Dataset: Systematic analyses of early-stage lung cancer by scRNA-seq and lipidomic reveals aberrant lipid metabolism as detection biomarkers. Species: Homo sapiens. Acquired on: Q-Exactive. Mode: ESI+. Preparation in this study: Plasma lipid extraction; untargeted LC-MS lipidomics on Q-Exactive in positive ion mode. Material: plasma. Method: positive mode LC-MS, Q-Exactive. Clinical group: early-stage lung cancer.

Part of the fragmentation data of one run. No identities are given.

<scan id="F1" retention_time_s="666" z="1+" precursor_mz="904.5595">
<masses>184.0738 86.0972 125.0002 904.5614 91.9316 185.0767</masses>
<heights>100.00 18.09 10.39 9.66 3.83 3.77</heights>
</scan>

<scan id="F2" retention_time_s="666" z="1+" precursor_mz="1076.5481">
<masses>184.0738 1076.5522 86.0972 125.0002 185.0775 98.9848</masses>
<heights>100.00 25.83 21.91 14.76 4.75 2.79</heights>
</scan>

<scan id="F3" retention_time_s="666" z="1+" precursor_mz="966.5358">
<masses>184.0737 86.0972 966.5406 125.0002 185.0779 146.9820 709.5356 710.6047 71.0737 104.1075</masses>
<heights>100.00 22.40 15.37 11.35 6.45 4.41 3.10 3.05 2.81 2.69</heights>
</scan>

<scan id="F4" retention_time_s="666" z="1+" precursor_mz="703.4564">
<masses>184.0738 703.4557 86.0972 185.0771 125.0002 89.0602 59.0612 60.0816</masses>
<heights>100.00 84.52 16.30 15.45 9.95 3.93 3.78 3.18</heights>
</scan>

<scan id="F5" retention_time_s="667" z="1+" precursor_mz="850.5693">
<masses>184.0737 86.0971 125.0003 850.5745 185.0771 146.9820 778.5344 60.0816 595.4693</masses>
<heights>100.00 19.75 10.95 8.39 5.55 4.12 3.36 3.18 2.58</heights>
</scan>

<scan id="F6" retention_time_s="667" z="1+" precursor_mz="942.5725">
<masses>184.0737 86.0971 942.5765 125.0002 146.9820 71.0739 185.0773</masses>
<heights>100.00 23.34 12.03 12.01 3.23 2.19 2.08</heights>
</scan>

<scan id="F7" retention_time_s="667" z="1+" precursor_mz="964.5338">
<masses>184.0738 86.0971 964.5430 125.0003 709.5394 91.9334 185.0770 146.9818 906.5673 71.0737</masses>
<heights>100.00 26.73 18.63 12.66 8.15 4.75 4.18 3.85 3.39 3.02</heights>
</scan>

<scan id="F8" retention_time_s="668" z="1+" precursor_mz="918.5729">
<masses>184.0738 86.0959 125.0002 146.9821 625.5013 198.0897 626.5054 185.0773 859.4376 71.0725</masses>
<heights>100.00 21.04 11.65 10.08 7.06 4.18 3.79 3.38 2.72 2.55</heights>
</scan>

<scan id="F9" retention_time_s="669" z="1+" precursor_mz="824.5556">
<masses>184.0738 86.0972 125.0003 824.5587 60.0817 185.0774</masses>
<heights>100.00 18.55 10.42 10.16 3.90 2.88</heights>
</scan>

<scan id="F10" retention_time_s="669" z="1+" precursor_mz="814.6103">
<masses>184.0738 86.0972 756.5554 125.0003 185.0773 757.5585 60.0817 132.9053 132.1388</masses>
<heights>100.00 17.05 11.78 8.56 4.99 4.39 3.35 3.00 2.34</heights>
</scan>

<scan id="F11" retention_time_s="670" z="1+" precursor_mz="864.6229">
<masses>184.0737 86.0972 806.5710 125.0003 807.5742 185.0775 60.0817</masses>
<heights>100.00 18.58 13.37 8.73 4.45 3.87 3.11</heights>
</scan>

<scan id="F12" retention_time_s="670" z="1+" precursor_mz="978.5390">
<masses>184.0738 86.0972 125.0003 920.5754 978.5509 185.0776 198.0894 919.5811 921.5790 91.9300</masses>
<heights>100.00 22.16 12.43 10.38 7.10 6.32 5.21 4.03 3.24 2.61</heights>
</scan>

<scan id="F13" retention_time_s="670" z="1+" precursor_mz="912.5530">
<masses>184.0738 86.0972 125.0003 912.5574 198.0898 185.0775 657.5060 91.9319 104.1075 146.9821</masses>
<heights>100.00 26.76 11.38 10.74 8.37 7.79 3.26 3.25 2.76 2.55</heights>
</scan>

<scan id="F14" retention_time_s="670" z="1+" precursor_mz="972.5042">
<masses>184.0738 86.0972 125.0004 972.5159 185.0773</masses>
<heights>100.00 28.96 15.03 9.34 6.28</heights>
</scan>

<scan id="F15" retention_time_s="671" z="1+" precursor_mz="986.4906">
<masses>184.0737 86.0972 986.4991 125.0002 918.4729 146.9820 91.9313 625.4783 185.0767 919.4745</masses>
<heights>100.00 23.46 16.59 12.95 8.80 5.57 4.78 3.82 3.33 3.23</heights>
</scan>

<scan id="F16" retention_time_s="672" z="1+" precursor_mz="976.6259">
<masses>184.0737 86.0971 918.5760 125.0002 919.5838 198.0890 185.0772 91.9288</masses>
<heights>100.00 19.51 17.15 10.99 7.94 4.52 4.29 2.08</heights>
</scan>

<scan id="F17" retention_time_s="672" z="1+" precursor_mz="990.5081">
<masses>184.0738 86.0972 125.0003 185.0779 98.9847</masses>
<heights>100.00 23.01 12.90 5.58 2.03</heights>
</scan>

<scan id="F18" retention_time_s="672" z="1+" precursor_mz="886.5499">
<masses>184.0737 86.0972 886.5507 125.0003 198.0895 185.0774 828.5067 756.5571</masses>
<heights>100.00 20.30 12.82 9.61 3.73 3.52 3.08 2.24</heights>
</scan>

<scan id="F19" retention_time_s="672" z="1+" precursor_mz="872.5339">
<masses>184.0737 86.0971 872.5375 125.0002 185.0772 146.9819 653.5135</masses>
<heights>100.00 20.51 11.26 9.98 3.08 2.73 2.04</heights>
</scan>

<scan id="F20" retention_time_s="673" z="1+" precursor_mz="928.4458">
<masses>184.0737 86.0972 125.0000 91.9322 185.0776 928.4445 71.0737</masses>
<heights>100.00 24.62 11.82 8.44 7.45 7.05 3.11</heights>
</scan>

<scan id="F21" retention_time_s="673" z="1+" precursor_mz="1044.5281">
<masses>184.0737 86.0972 1044.5225 125.0003 185.0774 986.4853 198.0890</masses>
<heights>100.00 27.44 20.75 12.09 5.12 4.92 3.97</heights>
</scan>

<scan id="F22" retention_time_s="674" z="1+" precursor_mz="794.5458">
<masses>184.0737 86.0971 794.5479 125.0002 198.0894 60.0816 185.0772</masses>
<heights>100.00 22.14 19.69 10.68 4.31 4.21 3.54</heights>
</scan>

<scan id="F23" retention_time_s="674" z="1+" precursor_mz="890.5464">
<masses>184.0738 86.0972 125.0002 890.5468 185.0774 198.0897 91.9293 71.0737</masses>
<heights>100.00 21.89 11.46 9.44 7.45 2.47 2.22 2.21</heights>
</scan>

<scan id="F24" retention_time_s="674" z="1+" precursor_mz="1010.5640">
<masses>184.0737 86.0972 125.0002 185.0773 974.5917 198.0896 98.9846 71.0737</masses>
<heights>100.00 21.69 12.47 4.88 2.89 2.88 2.71 2.15</heights>
</scan>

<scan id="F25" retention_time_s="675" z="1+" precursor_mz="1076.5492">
<masses>184.0737 1076.5524 86.0971 125.0002 185.0776 91.9317 98.9848 104.1072</masses>
<heights>100.00 23.19 22.50 15.37 5.27 3.76 2.69 2.51</heights>
</scan>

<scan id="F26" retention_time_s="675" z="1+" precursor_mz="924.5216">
<masses>184.0738 86.0972 125.0002 924.5272 185.0774 87.1004</masses>
<heights>100.00 20.32 11.71 8.42 7.63 2.05</heights>
</scan>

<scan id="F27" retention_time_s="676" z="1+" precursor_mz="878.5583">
<masses>184.0737 86.0971 125.0002 185.0773 878.5609 104.1076</masses>
<heights>100.00 21.47 11.35 9.16 5.57 2.87</heights>
</scan>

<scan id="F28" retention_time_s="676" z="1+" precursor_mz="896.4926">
<masses>184.0737 86.0971 896.4943 125.0002 185.0773</masses>
<heights>100.00 19.21 12.41 10.78 5.54</heights>
</scan>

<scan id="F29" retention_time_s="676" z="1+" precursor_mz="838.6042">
<masses>184.0737 86.0971 780.5538 125.0001 781.5595 185.0771 60.0817 731.5466</masses>
<heights>100.00 18.27 12.98 9.27 3.02 2.92 2.83 2.12</heights>
</scan>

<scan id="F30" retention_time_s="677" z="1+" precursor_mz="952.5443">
<masses>184.0737 86.0971 894.4958 125.0003 895.4968 185.0776 71.0738</masses>
<heights>100.00 18.38 18.19 10.29 7.34 3.49 2.13</heights>
</scan>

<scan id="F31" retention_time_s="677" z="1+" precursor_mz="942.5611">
<masses>184.0737 86.0972 942.5679 685.5388 125.0002 146.9820 686.5383 883.4803 671.5255 185.0775</masses>
<heights>100.00 35.82 29.08 13.21 12.71 9.66 7.68 6.26 5.67 4.20</heights>
</scan>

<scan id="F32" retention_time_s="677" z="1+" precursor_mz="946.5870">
<masses>184.0737 86.0972 125.0002 185.0773 946.5988 146.9821 71.0738</masses>
<heights>100.00 22.55 12.81 6.28 6.09 2.82 2.51</heights>
</scan>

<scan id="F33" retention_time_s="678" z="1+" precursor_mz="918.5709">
<masses>184.0737 86.0972 125.0002 198.0896 185.0774</masses>
<heights>100.00 21.12 9.80 3.64 2.78</heights>
</scan>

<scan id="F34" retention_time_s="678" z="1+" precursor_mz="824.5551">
<masses>184.0738 86.0972 125.0003 824.5591 60.0817 185.0774</masses>
<heights>100.00 19.13 10.33 9.97 3.20 2.99</heights>
</scan>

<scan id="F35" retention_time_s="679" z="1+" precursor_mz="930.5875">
<masses>184.0739 86.0972 872.5347 125.0003 873.5368 185.0774 91.9285</masses>
<heights>100.00 20.04 14.40 11.69 5.18 4.37 2.66</heights>
</scan>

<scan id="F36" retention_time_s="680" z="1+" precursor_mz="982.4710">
<masses>184.0738 86.0972 125.0002 185.0778 924.5336 923.5536 198.0896 71.0736 91.9302</masses>
<heights>100.00 24.37 13.38 6.39 5.60 3.41 3.06 2.57 2.19</heights>
</scan>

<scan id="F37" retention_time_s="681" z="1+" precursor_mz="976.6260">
<masses>184.0737 918.5769 86.0971 125.0002 919.5798 185.0772 91.9316 198.0895</masses>
<heights>100.00 23.17 20.00 11.33 8.04 3.54 2.95 2.81</heights>
</scan>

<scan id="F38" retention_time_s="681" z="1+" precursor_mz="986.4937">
<masses>184.0738 86.0972 986.4936 125.0002 91.9327 185.0775 918.4699 146.9821</masses>
<heights>100.00 24.95 15.81 13.32 5.55 5.27 4.79 3.16</heights>
</scan>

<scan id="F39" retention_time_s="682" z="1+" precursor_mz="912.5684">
<masses>184.0737 86.0971 125.0001 912.5553 185.0773</masses>
<heights>100.00 23.22 11.41 8.50 6.77</heights>
</scan>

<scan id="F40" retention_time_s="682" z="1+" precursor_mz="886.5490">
<masses>184.0737 86.0971 886.5505 125.0002 198.0894 185.0773 850.5770</masses>
<heights>100.00 24.26 19.82 10.52 8.39 3.18 2.02</heights>
</scan>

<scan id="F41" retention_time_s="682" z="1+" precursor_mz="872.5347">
<masses>184.0737 86.0971 872.5366 125.0001 185.0771</masses>
<heights>100.00 21.35 12.30 9.50 2.76</heights>
</scan>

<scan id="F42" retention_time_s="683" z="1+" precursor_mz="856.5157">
<masses>184.0737 86.0972 125.0003 185.0774 60.0815</masses>
<heights>100.00 18.64 10.19 9.27 2.76</heights>
</scan>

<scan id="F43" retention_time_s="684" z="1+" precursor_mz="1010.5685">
<masses>184.0738 86.0972 1010.5814 125.0002 185.0771 71.0739 198.0896 942.5598 974.5944 98.9847</masses>
<heights>100.00 21.57 14.25 13.94 5.45 2.91 2.61 2.47 2.44 2.01</heights>
</scan>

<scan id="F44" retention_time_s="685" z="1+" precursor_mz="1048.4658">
<masses>184.0738 1048.4761 86.0972 124.9999 198.0892 185.0771 98.9849</masses>
<heights>100.00 35.91 31.52 16.00 7.71 4.80 4.17</heights>
</scan>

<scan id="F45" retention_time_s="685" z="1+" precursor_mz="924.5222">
<masses>184.0737 86.0971 125.0001 924.5276 185.0772</masses>
<heights>100.00 18.58 10.97 9.89 7.34</heights>
</scan>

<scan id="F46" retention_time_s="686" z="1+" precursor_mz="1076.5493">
<masses>184.0738 86.0972 1076.5536 125.0003 91.9317 185.0764 98.9851 198.0894</masses>
<heights>100.00 23.03 22.52 13.49 6.79 5.98 3.16 2.07</heights>
</scan>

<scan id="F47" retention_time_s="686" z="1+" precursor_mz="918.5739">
<masses>184.0737 86.0971 918.5795 125.0002 185.0772</masses>
<heights>100.00 19.98 14.27 11.07 3.42</heights>
</scan>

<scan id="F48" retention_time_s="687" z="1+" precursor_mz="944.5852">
<masses>184.0737 86.0971 944.5903 125.0001 185.0771 146.9817 71.0738</masses>
<heights>100.00 23.10 13.99 11.57 3.58 2.83 2.52</heights>
</scan>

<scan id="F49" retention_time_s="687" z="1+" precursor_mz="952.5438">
<masses>184.0737 86.0972 894.4947 125.0001 895.5010 185.0770 91.9317 952.5299 71.0735</masses>
<heights>100.00 20.51 19.27 11.27 7.90 5.05 3.56 2.36 2.05</heights>
</scan>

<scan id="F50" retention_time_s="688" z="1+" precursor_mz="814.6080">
<masses>184.0737 86.0971 756.5546 125.0001 757.5596 60.0816 185.0773</masses>
<heights>100.00 16.70 12.55 7.99 4.26 3.26 3.19</heights>
</scan>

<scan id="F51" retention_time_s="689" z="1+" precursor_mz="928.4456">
<masses>184.0737 86.0971 125.0002 928.4518 185.0774 186.0783 71.0737</masses>
<heights>100.00 19.92 10.93 7.43 7.10 2.30 2.12</heights>
</scan>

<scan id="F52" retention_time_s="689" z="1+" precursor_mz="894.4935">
<masses>184.0737 86.0971 894.4968 125.0002 185.0773</masses>
<heights>100.00 21.15 13.23 11.13 3.85</heights>
</scan>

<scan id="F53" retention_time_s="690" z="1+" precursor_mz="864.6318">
<masses>184.0737 86.0971 125.0002 806.5735 185.0772 60.0817 807.5762 91.9333 71.0737</masses>
<heights>100.00 21.22 10.68 6.68 4.78 3.59 2.94 2.33 2.15</heights>
</scan>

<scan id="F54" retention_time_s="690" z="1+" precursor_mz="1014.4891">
<masses>184.0737 86.0972 125.0002 185.0772 98.9848 71.0738 104.1076</masses>
<heights>100.00 21.95 14.39 7.33 2.13 2.09 2.04</heights>
</scan>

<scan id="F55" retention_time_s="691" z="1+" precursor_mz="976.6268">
<masses>184.0737 918.5763 86.0972 125.0002 919.5808 185.0777</masses>
<heights>100.00 24.73 19.08 10.56 8.78 2.98</heights>
</scan>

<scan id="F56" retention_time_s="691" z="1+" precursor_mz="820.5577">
<masses>184.0737 86.0971 820.5556 125.0001 162.9558 91.9303 60.0817 761.4520 71.0736 185.0772</masses>
<heights>100.00 29.17 20.10 11.42 6.14 4.35 3.84 3.72 2.72 2.15</heights>
</scan>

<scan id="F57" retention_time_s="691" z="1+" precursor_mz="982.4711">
<masses>184.0737 86.0972 125.0001 185.0774 924.5258 91.9297 923.5849 104.1072 98.9846 198.0896</masses>
<heights>100.00 22.31 12.68 8.22 5.90 4.29 3.65 2.45 2.18 2.08</heights>
</scan>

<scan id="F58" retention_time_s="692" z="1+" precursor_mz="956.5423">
<masses>184.0737 86.0971 898.4943 125.0003 185.0771 956.5308 91.9300 897.4895 162.9562</masses>
<heights>100.00 28.76 14.11 12.41 10.93 10.36 8.28 7.80 2.04</heights>
</scan>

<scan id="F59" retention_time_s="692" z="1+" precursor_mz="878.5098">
<masses>184.0737 86.0971 125.0002 185.0777 146.9820 104.1074</masses>
<heights>100.00 20.86 11.90 7.18 2.29 2.09</heights>
</scan>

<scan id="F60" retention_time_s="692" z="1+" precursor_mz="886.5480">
<masses>184.0737 86.0971 886.5496 125.0002 185.0775 198.0896 104.1077 71.0737 91.9308</masses>
<heights>100.00 22.96 18.60 11.59 2.98 2.61 2.30 2.12 2.11</heights>
</scan>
